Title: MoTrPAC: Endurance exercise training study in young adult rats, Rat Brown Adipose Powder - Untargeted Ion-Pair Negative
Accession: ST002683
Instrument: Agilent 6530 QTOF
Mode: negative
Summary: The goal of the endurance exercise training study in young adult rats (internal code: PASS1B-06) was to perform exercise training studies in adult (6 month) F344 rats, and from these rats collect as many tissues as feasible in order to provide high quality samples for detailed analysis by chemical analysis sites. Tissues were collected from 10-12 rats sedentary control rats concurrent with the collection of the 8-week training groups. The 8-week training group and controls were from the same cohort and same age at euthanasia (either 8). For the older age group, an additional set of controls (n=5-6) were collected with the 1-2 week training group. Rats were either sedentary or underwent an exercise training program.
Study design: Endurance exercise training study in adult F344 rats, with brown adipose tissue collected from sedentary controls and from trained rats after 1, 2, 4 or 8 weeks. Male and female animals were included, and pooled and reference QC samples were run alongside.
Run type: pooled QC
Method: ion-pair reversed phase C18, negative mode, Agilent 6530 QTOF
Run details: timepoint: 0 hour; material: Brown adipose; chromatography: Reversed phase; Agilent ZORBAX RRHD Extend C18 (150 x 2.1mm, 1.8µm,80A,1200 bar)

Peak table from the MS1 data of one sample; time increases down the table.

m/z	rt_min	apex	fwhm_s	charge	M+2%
1109.126	13.46	3.8e3	5	-	-
811.055	13.46	3.7e3	30	-	-
1194.103	13.46	3.4e3	5	-	-
646.038	13.46	3.2e3	13	-	-
637.023	13.48	6.0e3	40	-	-
691.036	13.48	5.4e3	52	-	-
719.037	13.48	5.0e3	51	-	-
613.027	13.48	4.9e3	38	-	-
599.021	13.48	4.9e3	41	-	-
611.029	13.48	4.6e3	52	-	-
775.043	13.48	4.6e3	45	-	-
555.354	13.48	4.6e3	5	1	-
769.047	13.48	4.5e3	48	-	-
685.037	13.48	4.3e3	39	-	-
692.044	13.48	4.1e3	47	-	-
567.016	13.48	4.1e3	29	-	-
807.046	13.48	3.7e3	34	-	-
831.056	13.48	3.4e3	51	1	89
469.006	13.48	3.3e3	19	-	-
722.046	13.48	3.2e3	33	-	-
837.060	13.48	2.8e3	26	-	-
756.042	13.48	2.7e3	15	-	-
509.007	13.48	2.4e3	28	-	-
640.046	13.48	2.4e3	9	-	-
782.054	13.48	2.2e3	25	-	-
669.029	13.49	6.3e3	49	-	-
727.034	13.49	6.2e3	53	-	-
601.026	13.49	6.0e3	51	-	-
715.038	13.49	6.0e3	46	-	-
677.033	13.49	5.8e3	51	1	-
892.212	13.49	5.4e3	8	1	-
631.025	13.49	5.2e3	52	-	-
705.037	13.49	5.0e3	55	1	103
635.025	13.49	5.0e3	19	1	-
617.023	13.49	4.6e3	53	-	-
767.046	13.49	4.2e3	46	-	-
710.044	13.49	3.5e3	33	-	-
630.033	13.49	3.3e3	32	-	-
634.034	13.49	3.3e3	37	-	-
827.053	13.49	3.2e3	20	-	-
694.044	13.49	3.2e3	24	-	-
644.035	13.49	3.1e3	22	-	-
676.041	13.49	3.0e3	51	-	-
696.039	13.49	3.0e3	42	-	-
626.034	13.49	2.9e3	21	-	-
439.008	13.49	2.9e3	21	-	-
845.056	13.49	2.9e3	47	-	-
451.004	13.49	2.7e3	15	-	-
582.024	13.49	2.7e3	39	-	-
604.033	13.49	2.3e3	37	-	-
316.921	13.51	9.4e3	48	-	-
661.033	13.51	5.8e3	46	-	-
729.041	13.51	5.8e3	42	-	-
701.034	13.51	5.3e3	48	1	-
723.040	13.51	5.1e3	45	-	-
653.032	13.51	4.3e3	45	1	-
573.014	13.51	4.1e3	31	-	-
799.055	13.51	4.0e3	21	1	-
797.056	13.51	3.8e3	28	-	-
821.049	13.51	3.7e3	31	-	-
869.064	13.51	3.0e3	48	-	-
867.068	13.51	2.7e3	20	-	-
865.059	13.51	2.6e3	42	-	-
596.032	13.51	2.6e3	57	-	-
713.032	13.53	6.5e3	43	-	-
651.029	13.53	6.4e3	46	-	-
689.036	13.53	5.7e3	44	-	-
733.038	13.53	5.5e3	45	-	-
583.022	13.53	5.1e3	18	-	-
771.045	13.53	4.8e3	46	-	-
739.036	13.53	4.7e3	7	-	-
753.043	13.53	4.7e3	31	-	-
803.048	13.53	4.1e3	50	-	-
793.052	13.53	4.0e3	30	-	-
718.042	13.53	3.0e3	25	-	-
812.043	13.53	2.5e3	46	-	-
879.068	13.53	2.2e3	23	-	-
464.301	13.54	9.4e3	5	1	-
527.297	13.54	9.1e3	5	1	-
711.036	13.54	5.9e3	49	-	-
741.040	13.54	5.9e3	54	-	-
683.033	13.54	5.8e3	43	1	-
755.044	13.54	5.1e3	49	-	-
655.033	13.54	4.9e3	39	-	-
735.043	13.54	4.9e3	48	1	-
763.040	13.54	4.6e3	43	-	-
761.046	13.54	4.5e3	29	-	-
779.049	13.54	4.5e3	41	1	93
785.047	13.54	4.3e3	45	-	-
603.022	13.54	4.3e3	20	-	-
561.016	13.54	3.9e3	19	-	-
813.054	13.54	3.8e3	33	1	-
491.003	13.54	3.4e3	14	-	-
664.035	13.54	3.4e3	38	-	-
632.028	13.54	3.2e3	31	-	-
744.045	13.54	3.1e3	39	-	-
688.041	13.54	3.0e3	48	-	-
770.052	13.54	2.9e3	39	-	-
668.035	13.54	2.8e3	14	-	-
638.036	13.54	2.7e3	21	-	-
511.006	13.54	2.6e3	18	-	-
682.037	13.54	2.6e3	23	-	-
624.035	13.54	2.6e3	18	-	-
792.049	13.54	2.3e3	17	-	-
606.031	13.54	2.2e3	20	-	-
326.122	13.56	8.5e3	6	1	-
697.036	13.56	6.2e3	39	-	-
695.032	13.56	5.7e3	49	-	-
670.038	13.56	3.3e3	47	-	-
620.032	13.56	2.6e3	27	-	-
746.042	13.56	2.5e3	26	-	-
859.059	13.56	2.5e3	19	1	100
818.055	13.56	2.4e3	25	-	-
588.032	13.56	2.2e3	12	-	-
693.032	13.58	5.7e3	25	-	-
675.035	13.58	5.4e3	49	-	-
721.041	13.58	5.2e3	39	-	-
613.023	13.58	4.7e3	21	-	-
507.009	13.58	3.3e3	23	-	-
684.032	13.58	3.2e3	11	-	-
666.032	13.58	3.2e3	20	-	-
825.057	13.58	3.0e3	24	1	-
648.030	13.58	2.9e3	8	-	-
686.043	13.58	2.7e3	36	-	-
700.034	13.58	2.7e3	28	-	-
851.058	13.58	2.5e3	36	-	-
487.009	13.58	2.5e3	8	-	-
457.001	13.58	2.4e3	9	-	-
510.129	13.59	6.0e3	5	-	-
747.043	13.59	5.6e3	23	1	88
787.047	13.59	5.6e3	39	-	-
687.033	13.59	5.1e3	57	1	-
765.044	13.59	4.9e3	48	-	-
717.039	13.59	4.7e3	46	-	-
532.111	13.59	4.5e3	5	-	-
617.087	13.59	4.2e3	5	-	-
607.023	13.59	3.9e3	14	-	-
819.050	13.59	3.9e3	42	-	-
730.046	13.59	3.6e3	30	-	-
674.042	13.59	3.2e3	46	-	-
650.028	13.59	3.1e3	40	-	-
740.048	13.59	3.0e3	26	-	-
704.047	13.59	3.0e3	39	-	-
557.011	13.59	2.9e3	22	1	-
680.038	13.59	2.8e3	33	-	-
764.046	13.59	2.6e3	27	-	-
814.064	13.59	2.3e3	18	-	-
602.018	13.59	2.3e3	22	-	-
525.012	13.59	2.2e3	6	-	-
447.134	13.61	1.2e4	5	-	-
789.046	13.61	5.4e3	43	-	-
681.029	13.61	4.9e3	50	-	-
759.040	13.61	4.8e3	52	-	-
702.051	13.61	4.7e3	12	-	-
728.041	13.61	3.7e3	36	-	-
698.042	13.61	3.2e3	47	-	-
708.047	13.61	3.1e3	13	-	-
738.048	13.61	3.0e3	23	-	-
499.006	13.61	2.6e3	15	-	-
847.052	13.61	2.5e3	54	-	-
778.054	13.61	2.5e3	29	-	-
622.037	13.61	2.2e3	4	-	-
564.018	13.61	2.2e3	15	-	-
605.021	13.63	5.0e3	55	-	-
571.013	13.63	3.8e3	20	-	-
807.057	13.63	3.4e3	20	-	-
724.044	13.63	3.3e3	35	-	-
786.054	13.63	3.0e3	45	-	-
732.042	13.63	2.9e3	24	-	-
662.034	13.63	2.8e3	24	-	-
664.354	13.63	2.5e3	6	-	-
854.059	13.63	2.4e3	30	-	-
473.267	13.64	3.7e3	6	-	-
716.046	13.64	3.2e3	34	-	-
646.030	13.64	3.1e3	18	-	-
798.054	13.64	2.7e3	36	-	-
766.052	13.64	2.7e3	11	-	-
638.036	13.64	2.4e3	15	-	-
445.200	13.66	4.8e3	5	-	-
430.291	13.66	3.0e3	9	-	-
754.051	13.66	2.8e3	38	-	-
720.042	13.66	2.8e3	33	-	-
792.060	13.66	2.4e3	5	-	-
745.037	13.68	5.0e3	28	1	-
359.186	13.68	4.3e3	5	-	-
708.039	13.68	3.6e3	22	-	-
760.046	13.68	3.3e3	31	-	-
768.057	13.68	2.9e3	13	-	-
784.057	13.68	2.8e3	31	-	-
774.048	13.68	2.7e3	58	-	-
362.159	13.69	7.5e3	5	1	-
629.022	13.69	4.4e3	16	-	-
652.035	13.69	3.2e3	46	-	-
656.049	13.69	3.2e3	51	-	-
736.056	13.69	3.1e3	9	-	-
690.044	13.69	3.1e3	44	-	-
796.053	13.69	2.2e3	32	-	-
911.764	13.71	1.1e4	55	-	-
1081.719	13.71	8.8e3	54	-	-
1166.695	13.71	6.5e3	17	-	-
623.013	13.71	3.6e3	21	-	-
714.041	13.71	3.3e3	41	-	-
712.044	13.71	3.2e3	42	-	-
734.049	13.71	3.1e3	40	-	-
772.049	13.71	3.0e3	44	-	-
752.045	13.71	2.9e3	15	-	-
802.052	13.71	2.5e3	38	-	-
824.054	13.71	2.4e3	50	-	-
780.047	13.71	2.4e3	18	-	-
820.058	13.71	2.3e3	22	-	-
525.007	13.71	2.2e3	7	-	-
685.034	13.73	2.9e3	9	-	-
612.026	13.73	2.8e3	7	-	-
834.055	13.73	2.7e3	35	-	-
788.051	13.73	2.6e3	42	-	-
668.027	13.73	2.5e3	17	-	-
822.055	13.73	2.5e3	44	-	-
838.057	13.73	2.2e3	44	-	-
537.343	13.74	1.0e4	5	1	-
756.051	13.74	3.1e3	39	-	-
792.045	13.74	3.0e3	17	-	-
766.058	13.74	2.9e3	4	-	-
523.004	13.74	2.5e3	16	-	-
666.038	13.74	2.3e3	5	-	-
806.052	13.74	2.3e3	39	-	-
486.999	13.74	2.2e3	16	-	-
868.064	13.76	5.0e3	44	-	-
551.010	13.76	3.1e3	22	-	-
804.056	13.76	3.0e3	28	-	-
607.014	13.76	2.9e3	14	-	-
750.054	13.76	2.8e3	41	-	-
827.053	13.76	2.5e3	17	-	-
698.029	13.76	2.3e3	14	-	-
1019.702	13.78	1.0e4	4	-	-
231.944	13.78	6.1e3	84	-	-
525.343	13.78	5.0e3	4	-	-
515.314	13.78	4.9e3	4	-	-
796.495	13.78	4.4e3	5	-	-
782.478	13.78	4.2e3	5	-	-
621.361	13.78	4.2e3	4	-	-
657.028	13.78	3.9e3	14	-	-
63.993	13.78	3.6e3	24	-	-
758.050	13.78	3.1e3	43	-	-
445.302	13.78	2.6e3	5	-	-
702.036	13.78	2.5e3	15	-	-
810.058	13.78	2.5e3	28	-	-
782.051	13.78	2.2e3	13	-	-
838.542	13.79	8.6e3	5	1	-
141.017	13.79	4.9e3	7	-	-
712.412	13.79	2.7e3	7	-	-
593.019	13.79	2.6e3	11	-	-
579.012	13.79	2.6e3	18	-	-
570.008	13.79	2.4e3	6	-	-
597.010	13.79	2.3e3	14	-	-
768.046	13.79	2.2e3	5	-	-
628.025	13.79	2.2e3	16	-	-
401.899	13.81	1.2e4	94	-	-
255.160	13.81	5.8e3	9	-	-
776.043	13.81	2.5e3	16	-	-
680.026	13.81	2.3e3	12	-	-
964.268	13.83	5.5e3	7	1	-
710.036	13.83	2.6e3	13	-	-
816.056	13.83	2.2e3	45	-	-
826.786	13.84	1.2e4	58	-	-
1081.717	13.84	8.6e3	11	-	-
717.032	13.84	3.3e3	8	-	-
62.987	13.84	2.8e3	39	-	-
541.002	13.84	2.2e3	6	-	-
496.304	13.86	6.6e3	7	1	-
988.268	13.86	4.9e3	6	1	-
666.030	13.86	2.4e3	4	-	-
493.330	13.86	2.3e3	5	-	-
778.061	13.86	2.2e3	8	-	-
389.308	13.88	2.8e3	19	-	-
391.289	13.89	2.5e3	22	-	-
808.052	13.89	2.2e3	9	-	-
685.024	13.89	2.2e3	6	-	-
679.025	13.91	2.3e3	6	-	-
633.016	13.91	2.3e3	7	-	-
1038.020	13.94	4.6e3	31	1	30
953.043	13.94	4.4e3	52	1	-
426.260	13.94	3.3e3	6	-	-
1185.053	13.94	2.4e3	8	-	-
499.286	13.96	1.1e4	5	-	-
996.739	13.96	9.8e3	12	-	-
467.286	13.96	3.2e3	17	-	-
484.276	13.96	2.9e3	14	-	-
1005.042	13.96	2.2e3	10	-	-
1183.060	13.96	2.1e3	10	-	-
468.258	13.97	6.8e3	5	-	-
1179.058	13.97	2.5e3	8	-	-
1195.056	13.97	2.3e3	16	-	-
1119.047	13.97	2.3e3	12	-	-
1121.049	13.97	2.3e3	11	-	-
1087.054	13.97	2.2e3	10	-	-
1057.053	13.99	2.2e3	11	-	-
231.935	14.02	6.0e3	12	-	-
983.974	14.02	3.7e3	12	-	-
727.003	14.02	2.2e3	11	-	-
171.133	14.04	3.4e3	5	-	-
1080.041	14.06	2.2e3	8	-	-
1191.022	14.07	3.3e3	5	-	-
100.930	14.07	3.3e3	18	-	-
497.148	14.07	2.6e3	10	-	-
1111.016	14.07	2.6e3	5	-	-
1009.005	14.07	2.2e3	9	-	-
1117.010	14.09	4.0e3	12	-	-
1141.001	14.09	3.4e3	36	-	-
1122.970	14.12	4.5e3	6	-	-
1023.009	14.12	3.4e3	12	-	-
1143.000	14.12	3.3e3	31	-	-
1121.011	14.12	3.2e3	10	-	-
1107.016	14.12	2.7e3	12	-	-
1085.018	14.12	2.7e3	12	-	-
967.007	14.12	2.5e3	13	-	-
1035.014	14.12	2.4e3	12	-	-
1063.008	14.12	2.3e3	12	-	-
973.011	14.12	2.2e3	9	-	-
1166.640	14.14	8.2e3	18	-	-
868.022	14.14	4.7e3	19	-	-
1066.993	14.14	3.5e3	22	-	-
1054.993	14.14	3.4e3	29	-	-
1129.018	14.14	3.4e3	12	-	-
449.314	14.14	3.3e3	4	-	-
1070.996	14.14	3.3e3	30	-	-
1106.997	14.14	3.2e3	33	-	-
1076.997	14.14	3.0e3	30	-	-
1083.000	14.14	3.0e3	15	-	-
1048.999	14.14	2.9e3	29	-	-
996.988	14.14	2.5e3	32	-	-
1187.004	14.16	3.7e3	32	-	-
1055.009	14.16	3.4e3	14	1	-
1147.020	14.16	3.2e3	12	-	-
1135.021	14.16	3.0e3	12	-	-
1080.013	14.16	2.9e3	9	-	-
1069.014	14.16	2.8e3	12	-	-
1095.011	14.16	2.6e3	12	-	-
1182.020	14.16	2.5e3	14	-	-
996.706	14.17	1.1e4	12	-	-
1081.681	14.17	8.8e3	12	-	-
953.006	14.17	4.6e3	14	-	-
132.920	14.17	4.5e3	60	-	-
389.296	14.17	4.5e3	12	-	-
1151.005	14.17	3.6e3	31	-	-
1136.998	14.17	3.6e3	26	-	-
1157.008	14.17	3.5e3	35	-	-
1065.005	14.17	3.3e3	12	-	-
1052.998	14.17	3.3e3	12	-	-
1103.005	14.17	3.2e3	13	-	-
1097.011	14.17	3.1e3	14	-	-
1036.993	14.17	3.1e3	31	-	-
1119.008	14.17	3.1e3	13	1	-
1139.017	14.17	3.1e3	14	1	-
1042.995	14.17	2.9e3	28	-	-
1166.019	14.17	2.7e3	7	-	-
468.265	14.17	2.6e3	30	-	-
1006.995	14.17	2.6e3	11	-	-
1126.020	14.17	2.5e3	13	-	-
984.997	14.17	2.5e3	14	-	-
1082.019	14.17	2.5e3	12	-	-
1116.021	14.17	2.4e3	12	-	-
295.127	14.17	2.4e3	8	-	-
910.978	14.17	2.4e3	16	-	-
143.986	14.17	2.3e3	49	-	-
1092.018	14.17	2.2e3	8	-	-
996.695	14.19	1.2e4	18	-	-
231.934	14.19	6.1e3	32	-	-
1016.250	14.19	5.5e3	8	-	-
1171.004	14.19	3.9e3	11	-	-
1133.005	14.19	3.4e3	13	-	-
1084.993	14.19	3.4e3	27	-	-
1126.996	14.19	3.4e3	27	-	-
1146.992	14.19	3.4e3	30	-	-
1088.996	14.19	3.2e3	34	-	-
1056.992	14.19	3.1e3	28	-	-
1068.995	14.19	3.0e3	31	-	-
1022.993	14.19	2.9e3	27	-	-
1008.984	14.19	2.7e3	14	-	-
988.987	14.19	2.6e3	29	-	-
472.240	14.19	2.6e3	18	-	-
956.986	14.19	2.5e3	29	-	-
825.982	14.19	2.4e3	19	-	-
1016.016	14.19	2.3e3	8	-	-
992.982	14.19	2.3e3	13	-	-
1020.021	14.19	2.3e3	10	-	-
811.977	14.19	2.3e3	21	-	-
1026.993	14.19	2.2e3	7	-	-
295.123	14.19	2.2e3	10	-	-
976.991	14.19	2.2e3	15	-	-
1124.997	14.21	4.1e3	23	-	-
1173.014	14.21	3.7e3	14	-	-
1058.999	14.21	3.1e3	10	1	92
1183.016	14.21	3.1e3	17	-	-
1198.029	14.21	3.0e3	7	-	-
1046.993	14.21	3.0e3	31	-	-
1172.029	14.21	2.9e3	14	-	-
1094.022	14.21	2.8e3	8	-	-
1160.029	14.21	2.6e3	7	-	-
1122.021	14.21	2.5e3	14	-	-
1016.997	14.21	2.5e3	35	-	-
